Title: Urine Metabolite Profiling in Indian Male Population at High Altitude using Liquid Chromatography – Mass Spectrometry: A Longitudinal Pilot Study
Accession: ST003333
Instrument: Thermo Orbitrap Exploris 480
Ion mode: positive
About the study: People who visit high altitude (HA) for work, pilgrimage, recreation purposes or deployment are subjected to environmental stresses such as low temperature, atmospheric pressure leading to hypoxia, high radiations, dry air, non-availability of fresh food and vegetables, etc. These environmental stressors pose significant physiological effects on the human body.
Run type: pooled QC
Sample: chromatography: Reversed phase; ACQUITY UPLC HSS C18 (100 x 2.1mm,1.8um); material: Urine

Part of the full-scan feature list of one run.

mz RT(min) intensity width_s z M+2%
217.1296 1.00 2.6e8 6 1 8
146.0925 1.00 1.2e8 5 - -
217.1548 1.00 7.7e7 6 1 -
269.1246 1.01 2.9e8 5 1 1
203.1391 1.03 4.3e8 5 1 1
267.0589 1.03 1.3e8 5 1 -
189.1235 1.03 5.2e7 9 1 5
156.0768 1.03 5.2e7 6 1 -
169.1336 1.03 3.5e7 5 1 -
204.1231 1.04 4.5e8 6 1 -
139.0503 1.04 1.4e8 4 1 -
193.0972 1.04 1.1e8 3 1 -
282.1926 1.04 7.7e7 4 1 -
258.1086 1.04 2.6e7 5 1 -
157.0972 1.04 2.5e7 12 1 -
245.0770 1.04 2.3e7 5 1 -
158.1176 1.06 8.8e8 5 1 -
282.1198 1.06 5.7e8 4 1 -
103.1311 1.06 5.3e7 4 - -
230.1249 1.06 3.8e7 4 - -
351.1588 1.06 3.0e7 4 1 -
247.1402 1.06 2.6e7 4 - -
286.1399 1.06 2.6e7 4 - -
188.1031 1.08 1.9e8 4 1 1
116.0706 1.08 2.3e7 5 - -
158.1176 1.09 3.5e8 3 - -
190.1187 1.09 1.8e8 4 1 -
142.0863 1.09 1.1e8 5 1 -
169.0357 1.09 4.5e7 5 1 -
322.0771 1.09 4.0e7 5 1 -
229.1547 1.11 7.3e8 5 1 1
182.0812 1.11 3.3e7 4 1 -
146.1177 1.11 3.1e7 5 - -
283.1402 1.11 2.4e7 6 1 -
262.1287 1.12 9.9e7 9 1 -
346.1248 1.12 5.5e7 5 1 -
167.0757 1.12 4.5e7 3 1 -
162.0762 1.12 2.4e7 9 1 -
166.0724 1.14 9.5e8 4 1 -
114.0661 1.14 5.2e8 5 - -
163.1231 1.14 2.4e7 4 1 -
160.1333 1.16 2.3e8 3 1 1
241.1548 1.16 1.5e8 33 1 1
215.1392 1.16 4.0e7 8 - -
215.1028 1.16 3.7e7 6 1 -
248.1494 1.16 3.3e7 5 1 -
150.0584 1.16 3.2e7 5 1 -
168.1132 1.16 2.7e7 5 1 -
158.0925 1.19 4.8e7 4 1 -
208.0639 1.21 2.4e8 4 - -
139.0503 1.21 3.0e7 5 1 -
215.0164 1.21 2.9e7 6 1 -
114.0551 1.21 2.5e7 8 1 -
231.1453 1.22 8.0e7 5 1 -
259.1039 1.22 6.2e7 4 1 -
230.1864 1.24 1.2e8 5 1 -
376.1289 1.25 6.8e7 5 1 4
215.1391 1.25 6.2e7 5 - -
191.0374 1.25 5.8e7 8 1 4
214.1188 1.25 3.7e7 5 1 -
119.0162 1.25 2.9e7 6 1 5
118.0863 1.25 2.8e7 7 1 -
202.1188 1.27 8.5e7 7 - -
175.1078 1.27 6.9e7 5 1 -
116.0706 1.27 4.7e7 4 1 -
158.0813 1.27 4.0e7 5 1 -
160.1081 1.29 7.9e8 6 1 1
240.1093 1.29 4.8e7 5 1 -
182.0812 1.30 2.9e8 3 1 1
215.1391 1.30 9.4e7 4 1 -
204.1344 1.30 5.8e7 6 1 -
165.0547 1.32 1.1e8 5 1 -
136.0758 1.32 4.9e7 5 1 -
182.0674 1.34 3.0e7 4 1 -
385.1293 1.34 2.9e7 5 1 -
542.1872 1.34 2.5e7 5 1 5
229.1548 1.35 2.6e8 8 - -
183.0846 1.35 3.1e7 5 1 -
159.1493 1.35 2.9e7 5 1 -
166.0724 1.37 7.5e7 4 1 -
300.1556 1.37 5.6e7 4 1 -
177.1023 1.37 5.5e7 5 1 -
238.0937 1.37 3.6e7 4 1 -
100.0757 1.38 2.9e7 4 - -
170.0924 1.40 7.9e8 5 1 1
174.1238 1.40 4.7e7 3 - -
112.0506 1.40 3.1e7 5 - -
258.1086 1.40 2.8e7 5 1 6
114.0662 1.42 3.5e8 16 - -
248.0589 1.42 4.8e7 5 1 4
121.0648 1.42 4.3e7 4 1 -
132.1020 1.43 1.8e8 5 1 -
365.1744 1.48 4.5e7 8 1 4
238.1552 1.48 3.0e7 5 1 -
175.1271 1.48 2.4e7 4 1 -
229.1548 1.50 1.8e8 5 - -
227.1756 1.50 7.0e7 6 1 -
245.1610 1.53 4.8e7 6 1 -
261.0984 1.53 3.0e7 6 1 2
262.0381 1.56 1.2e8 7 1 4
523.0691 1.56 5.6e7 6 1 8
182.0813 1.56 4.3e7 7 1 -
174.1237 1.63 4.6e8 7 1 -
147.0475 1.63 2.4e8 11 - -
164.0741 1.63 1.8e8 11 1 5
175.1272 1.63 3.8e7 7 1 -
114.0663 1.66 2.5e8 7 - -
276.1443 1.66 1.7e8 12 1 1
268.1042 1.66 1.3e8 5 1 -
271.0927 1.66 2.5e7 5 1 3
218.1388 1.67 5.4e7 7 1 -
222.0796 1.67 3.9e7 15 1 5
234.0432 1.67 3.6e7 6 1 5
145.0496 1.69 2.4e7 6 - -
221.0921 1.74 1.8e8 4 1 -
203.0816 1.74 1.2e8 4 1 -
146.0812 1.74 1.0e8 7 1 -
175.0867 1.76 2.8e7 6 1 -
199.1078 1.76 2.6e7 3 - -
437.2035 1.77 6.4e7 5 1 3
151.0615 1.77 2.6e7 6 1 -
153.0659 1.79 2.9e7 3 - -
229.1546 1.80 1.7e9 8 1 -
217.1184 1.80 4.5e8 7 1 1
199.1078 1.80 6.5e7 5 1 -
239.1004 1.80 5.5e7 7 1 -
260.1494 1.80 4.5e7 10 1 -
112.0757 1.80 2.9e7 7 1 -
175.1078 1.80 2.8e7 7 1 -
130.0499 1.82 5.0e7 4 1 3
154.0500 1.84 9.8e7 7 1 1
114.0662 1.85 2.2e8 6 - -
130.0499 1.85 7.8e7 5 1 2
220.0639 1.87 7.2e7 7 1 5
153.0659 1.89 7.0e8 6 1 -
447.1073 1.90 6.3e7 7 1 4
300.0572 1.92 5.1e7 10 1 10
162.0220 1.92 2.8e7 10 - -
184.0605 1.95 1.4e8 5 1 1
166.0500 1.95 4.2e7 6 1 -
222.0796 1.95 3.2e7 4 - -
257.1134 1.97 8.8e7 7 1 1
114.0662 1.98 2.0e8 15 - -
262.1650 1.98 1.8e8 9 1 1
127.0391 1.98 2.4e7 7 1 -
232.1293 2.00 6.7e7 7 1 1
215.1028 2.00 2.6e7 9 1 -
189.1235 2.01 1.0e8 7 1 -
172.0969 2.01 5.7e7 7 1 2
330.0600 2.05 5.5e7 5 1 1
174.1490 2.05 5.0e7 8 1 -
200.0919 2.05 3.2e7 7 1 -
241.1548 2.10 1.5e8 9 1 1
269.1498 2.10 2.8e7 7 1 -
286.1287 2.10 2.4e7 10 1 -
130.0499 2.11 1.1e8 3 1 -
182.0674 2.13 4.6e7 5 1 -
242.0459 2.16 7.7e7 7 1 5
307.1226 2.16 2.4e7 6 1 6
130.0499 2.18 4.2e8 6 1 1
220.0639 2.18 3.5e8 7 1 5
271.0926 2.19 2.6e8 7 1 1
139.0503 2.21 2.4e7 6 1 8
217.1184 2.26 5.9e7 8 1 -
230.1388 2.26 4.8e7 11 1 -
388.1351 2.29 8.1e8 10 1 2
152.0706 2.29 4.1e8 6 1 -
328.1027 2.29 3.0e8 10 1 2
655.1978 2.29 1.6e8 7 1 7
345.1293 2.31 1.6e8 11 1 2
441.1620 2.31 3.6e7 9 1 3
350.0849 2.32 4.6e7 14 - -
153.0740 2.32 3.3e7 9 1 -
288.1443 2.35 6.6e7 13 1 -
183.1129 2.37 7.8e7 7 1 1
114.0662 2.39 1.7e8 12 - -
574.2245 2.39 2.4e7 8 1 5
254.1613 2.42 1.6e8 6 1 -
247.1290 2.44 7.5e7 14 1 1
120.0808 2.47 4.6e7 3 - -
209.0922 2.47 3.5e7 4 1 -
283.1403 2.47 2.8e7 7 1 -
493.1821 2.50 2.9e7 7 1 4
120.0808 2.53 2.0e8 7 1 -
167.0897 2.53 5.4e7 8 1 -
166.0862 2.55 5.5e8 8 1 -
222.0796 2.55 1.1e8 7 1 4
167.0896 2.55 5.5e7 7 1 -
245.1497 2.55 5.0e7 7 1 -
130.0499 2.55 4.8e7 6 1 2
367.1501 2.56 2.9e8 11 1 2
114.0662 2.60 1.7e8 6 1 -
100.0757 2.65 4.8e7 4 - -
276.1443 2.65 2.9e7 9 1 -
153.0408 2.65 2.3e7 8 1 -
114.0662 2.68 1.6e8 5 - -
241.0933 2.68 9.8e7 8 1 1
242.0773 2.68 3.6e7 8 1 -
114.0662 2.71 1.6e8 7 - -
100.0757 2.73 4.4e7 6 - -
